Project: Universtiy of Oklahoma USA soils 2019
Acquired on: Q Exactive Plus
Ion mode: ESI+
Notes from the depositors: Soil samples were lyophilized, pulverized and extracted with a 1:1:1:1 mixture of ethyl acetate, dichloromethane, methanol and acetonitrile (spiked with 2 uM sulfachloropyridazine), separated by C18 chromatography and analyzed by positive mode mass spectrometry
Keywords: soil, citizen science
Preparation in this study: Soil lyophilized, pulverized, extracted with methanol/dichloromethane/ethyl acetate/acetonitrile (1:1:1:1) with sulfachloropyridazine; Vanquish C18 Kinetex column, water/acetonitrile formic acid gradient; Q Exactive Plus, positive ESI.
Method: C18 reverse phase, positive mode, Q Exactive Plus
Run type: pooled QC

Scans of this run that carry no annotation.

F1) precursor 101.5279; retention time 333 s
56.9655	100
59.0610	3
70.0131	16
79.0183	49
88.0235	16

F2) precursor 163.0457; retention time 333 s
80.9455	5
84.9601	5
105.0337	10
116.9661	8
122.0195	5
138.0337	7
139.9822	16
140.0296	100
163.0456	55

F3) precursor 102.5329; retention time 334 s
56.9655	100
70.0131	13
79.0183	40
88.0235	17

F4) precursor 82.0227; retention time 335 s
52.0274	5
56.9655	100
58.9658	5

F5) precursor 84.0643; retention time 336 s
56.0502	100
76.0718	4

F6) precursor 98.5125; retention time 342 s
56.9655	100

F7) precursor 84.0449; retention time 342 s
56.0502	21
84.0448	100

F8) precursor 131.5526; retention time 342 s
60.9871	3
69.0704	3
78.9974	6
80.9931	4
86.0968	51
97.0079	11
99.0036	50
104.0089	3
122.0193	100

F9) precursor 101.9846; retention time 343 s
56.9655	100
69.9539	4
70.0131	18
79.0183	46
88.0235	25

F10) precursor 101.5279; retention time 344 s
56.9654	100
59.0610	3
70.0131	16
79.0183	48
88.0235	16

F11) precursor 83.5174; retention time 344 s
54.0820	19
56.0501	100
70.7126	20

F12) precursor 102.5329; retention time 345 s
56.9655	100
70.0131	13
79.0183	42
88.0234	18

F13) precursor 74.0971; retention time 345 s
56.0502	15
57.0342	9
57.0704	1
74.0969	100

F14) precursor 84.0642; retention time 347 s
56.0502	100
61.9108	3
67.0548	4
69.9500	32
73.9726	4

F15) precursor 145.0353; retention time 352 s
60.9871	4
62.9297	5
78.9976	8
97.0079	13
104.0089	4
121.9662	10
122.0193	100
140.0295	3
145.0351	19

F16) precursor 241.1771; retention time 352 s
58.0049	1
65.0437	1
67.0550	2
84.9601	10
95.0389	2
105.0340	2
106.0368	2
154.8949	2
176.9805	8
199.9964	40
200.1159	2
218.0067	23
223.0121	7
241.1771	100

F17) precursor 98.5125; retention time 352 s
56.9655	100
71.0438	3

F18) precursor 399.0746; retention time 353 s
56.9655	20
84.9599	6
95.0492	2
105.0337	70
149.0596	65
179.0012	17
197.0120	83
202.0179	3
215.0223	20
220.0279	16
238.0385	4
267.0532	12
371.0799	21
399.0742	100

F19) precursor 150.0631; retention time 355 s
70.0211	2
96.0528	4
105.0337	25
106.0370	87
122.0193	4
150.0630	100

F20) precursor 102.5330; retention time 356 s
56.9655	100
70.0132	13
79.0184	35
88.0235	18

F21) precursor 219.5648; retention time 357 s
53.0393	4
55.0549	4
56.9655	27
69.0704	3
95.0495	10
105.0337	100
106.0370	6
163.0276	7
178.1112	4
179.0013	7
187.1164	5
196.1217	8
197.0121	28
215.0225	7

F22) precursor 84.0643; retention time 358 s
56.0502	100

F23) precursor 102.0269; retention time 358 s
56.9655	100
70.0131	13
79.0183	52
88.0235	20

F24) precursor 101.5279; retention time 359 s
56.9655	100
59.0610	4
70.0131	16
79.0183	49
88.0235	17

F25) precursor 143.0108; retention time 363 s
60.9872	3
62.9297	5
78.9975	6
84.9600	2
97.0079	13
103.9557	2
104.0087	4
120.0236	2
121.9662	13
122.0193	100
140.0297	3

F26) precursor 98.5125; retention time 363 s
56.9655	100
57.0453	3

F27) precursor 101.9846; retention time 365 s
56.9655	100
61.0079	2
70.0131	14
79.0184	46
88.0235	22

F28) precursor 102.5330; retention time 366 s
56.9655	100
70.0132	7
70.8831	6
79.0183	30
88.0236	17

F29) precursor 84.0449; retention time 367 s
56.0502	21
68.0040	1
84.0448	100

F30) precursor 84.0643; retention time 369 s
56.0502	100
61.9437	4

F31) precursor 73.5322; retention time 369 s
56.0503	100
57.0342	25
59.1762	10
63.7540	10

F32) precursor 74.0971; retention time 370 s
56.0502	16
57.0342	9
57.0705	1
74.0970	100

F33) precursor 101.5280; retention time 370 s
56.9655	100
59.0610	4
70.0131	17
79.0183	51
88.0235	18

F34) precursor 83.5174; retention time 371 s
56.0503	100
59.8490	42
69.1391	39
72.4085	57
75.0375	46

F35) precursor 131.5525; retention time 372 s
60.9872	2
69.0705	4
78.9976	5
80.9932	4
86.0968	69
97.0078	12
99.0035	51
104.0089	5
122.0193	100

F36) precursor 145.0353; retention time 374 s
60.9870	4
62.9297	8
78.9974	6
84.9599	3
97.0079	14
103.9556	2
104.0087	4
120.0233	3
121.9662	17
122.0192	100
140.0295	3
145.0350	24

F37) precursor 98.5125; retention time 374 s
56.9655	100
57.0454	2

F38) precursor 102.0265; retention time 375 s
56.9655	100
70.0131	13
79.0184	51
88.0235	20

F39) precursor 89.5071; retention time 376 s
61.0291	19
70.0655	5
72.0451	8
72.0813	100

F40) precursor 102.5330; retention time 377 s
56.9655	100
70.0129	9
79.0184	39
88.0235	16

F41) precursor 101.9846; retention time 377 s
56.9655	100
70.0131	13
79.0183	48
88.0235	24

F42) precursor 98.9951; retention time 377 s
56.9654	100

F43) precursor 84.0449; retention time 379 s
56.0502	20
84.0448	100

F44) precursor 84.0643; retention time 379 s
56.0502	100

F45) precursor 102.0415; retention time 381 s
56.9655	100
70.0131	12
79.0183	51
88.0235	19

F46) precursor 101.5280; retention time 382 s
56.9655	100
59.0610	5
70.0131	16
79.0183	49
88.0235	16

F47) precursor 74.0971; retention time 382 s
56.0502	16
57.0341	6
57.0705	1
74.0969	100

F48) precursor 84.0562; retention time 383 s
56.0502	66
57.0705	4
84.0559	100

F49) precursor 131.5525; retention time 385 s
60.9871	4
69.0704	5
78.9975	5
80.9931	4
86.0968	83
97.0080	10
99.0036	49
104.0087	5
120.0236	2
122.0193	100

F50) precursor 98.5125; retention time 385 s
56.9655	100
57.0454	5
70.0655	4
71.0452	4

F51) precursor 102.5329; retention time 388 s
56.9655	100
70.0133	13
79.0183	47
88.0236	20

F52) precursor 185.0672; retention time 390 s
56.9654	5
84.9601	100
91.0546	37
97.9916	3
102.9705	12
116.0020	4
116.9719	7
125.9861	11
134.0124	4
143.9966	15
153.0461	5
162.0069	13
162.0511	10
171.0572	3

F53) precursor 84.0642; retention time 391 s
56.0501	100

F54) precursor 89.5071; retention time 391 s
61.0291	22
72.0451	10
72.0812	100

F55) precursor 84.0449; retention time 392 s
56.0502	25
84.0448	100

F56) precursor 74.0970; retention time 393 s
56.0502	16
57.0341	9
57.0706	1
58.8932	1
74.0970	100

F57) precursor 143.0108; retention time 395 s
60.9873	2
62.9297	11
78.9975	7
84.9603	3
97.0080	12
103.9554	4
104.0089	4
120.0236	3
121.9661	26
122.0193	100

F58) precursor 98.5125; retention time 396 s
56.9655	100
57.0454	5
70.0656	2
71.0442	4

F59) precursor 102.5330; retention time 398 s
56.9655	100
70.0132	10
79.0184	40
88.0236	21

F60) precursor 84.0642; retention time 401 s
56.0502	100

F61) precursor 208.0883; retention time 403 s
56.9654	2
84.9601	100
102.9705	14
120.9808	3
125.9862	18
143.9966	24
167.0126	9
184.9689	2

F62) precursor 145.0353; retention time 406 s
60.9872	4
62.9297	19
78.9975	7
84.9601	6
97.0079	12
103.9558	6
104.0090	4
120.0237	3
121.9662	40
122.0193	100
140.0296	3
145.0351	23

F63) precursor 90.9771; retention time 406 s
65.0391	100
67.3915	14
68.7024	12
70.1940	28
70.1978	80

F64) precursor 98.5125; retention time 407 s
56.9655	100
57.0454	7
70.0658	3

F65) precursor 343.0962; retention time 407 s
56.9655	62
105.0337	26
131.0379	22
147.0327	15
149.0484	37
163.0752	13
197.0119	26
253.0742	84
271.0849	33
276.0903	19
279.0534	58
297.0640	100
302.0693	29
320.0799	23

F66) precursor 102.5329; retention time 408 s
56.9655	100
70.0130	13
79.0184	32
88.0235	18

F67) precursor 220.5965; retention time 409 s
56.9655	60
57.0706	100
90.9770	33
121.0045	6
130.0100	9
131.0379	9
144.0205	7
149.0484	14
153.0260	7
174.9849	5
179.0013	10
186.0347	4
197.0119	31
215.0222	6

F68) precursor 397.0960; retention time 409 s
56.9655	16
91.0546	100
131.0377	3
147.0320	4
149.0485	9
197.0123	6
253.0739	21
271.0848	8
276.0906	4
279.0529	9
297.0637	23
302.0695	6
320.0800	6
397.0958	17

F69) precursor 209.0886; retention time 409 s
56.9656	7
57.0708	3
71.0421	3
71.0455	2
84.9601	100
85.9636	17
102.9705	15
107.0856	4
120.9805	3
125.9862	11
126.9899	3
143.9967	17
145.0003	7
167.0125	7

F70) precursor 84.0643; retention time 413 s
56.0502	100

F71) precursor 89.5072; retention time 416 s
61.0291	26
72.0449	11
72.0813	100
87.1089	5

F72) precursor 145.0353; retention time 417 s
62.9297	25
78.9976	6
84.9600	5
97.0080	13
103.9559	5
104.0089	5
121.9661	50
122.0192	100
140.0298	4
145.0351	26

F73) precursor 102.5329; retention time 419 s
56.9655	100
70.0131	12
79.0184	42
88.0237	18

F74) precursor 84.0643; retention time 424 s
56.0502	100

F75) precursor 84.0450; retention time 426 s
56.0501	22
84.0448	100

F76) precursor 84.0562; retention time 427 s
56.0502	66
84.0560	100

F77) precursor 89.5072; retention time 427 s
57.9527	6
61.0291	14
72.0450	9
72.0813	100

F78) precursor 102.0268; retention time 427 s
56.9655	100
70.0131	14
79.0184	48
88.0235	23

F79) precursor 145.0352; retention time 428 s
60.9871	3
62.9297	37
69.9995	3
70.0035	9
78.9976	6
84.9601	3
97.0079	12
103.9558	12
104.0087	2
121.9663	87
122.0193	100
140.0299	3
145.0351	25

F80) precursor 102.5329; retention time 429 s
56.9655	100
70.0131	11
79.0183	38
88.0237	17

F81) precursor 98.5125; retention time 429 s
56.0501	4
56.9655	100
57.0452	3
70.0657	4

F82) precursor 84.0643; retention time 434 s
56.0502	100
69.9022	11
69.9063	31

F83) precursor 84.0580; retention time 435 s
56.0502	59
84.0560	100

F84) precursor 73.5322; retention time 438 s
50.3819	14
56.0502	100
57.0341	25
58.0684	11
70.0270	12

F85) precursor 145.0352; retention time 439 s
62.9297	55
78.9975	4
84.9603	7
97.0081	12
103.9557	12
121.9662	100
122.0193	81
140.0300	3
145.0347	22

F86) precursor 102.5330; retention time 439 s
56.9655	100
70.0131	10
79.0184	45
88.0235	24

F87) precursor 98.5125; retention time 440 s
55.0549	3
56.0502	4
56.9655	100
57.0454	6
70.0659	3
87.9033	2

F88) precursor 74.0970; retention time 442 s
56.0502	12
57.0223	1
57.0341	5
57.0705	1
74.0969	100

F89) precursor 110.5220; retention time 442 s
56.9655	6
60.0451	4
69.0453	7
72.9376	6
77.9991	16
79.0183	3
87.0044	100
88.0046	25
88.0236	9
90.9479	5
93.0453	3
96.0097	13
97.0098	14
99.0139	6

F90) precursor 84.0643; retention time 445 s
56.0502	100
67.9460	5

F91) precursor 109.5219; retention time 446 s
69.0452	3
72.9376	5
77.9992	12
86.0068	5
87.0044	100
90.9480	3
96.0097	11
98.0141	4
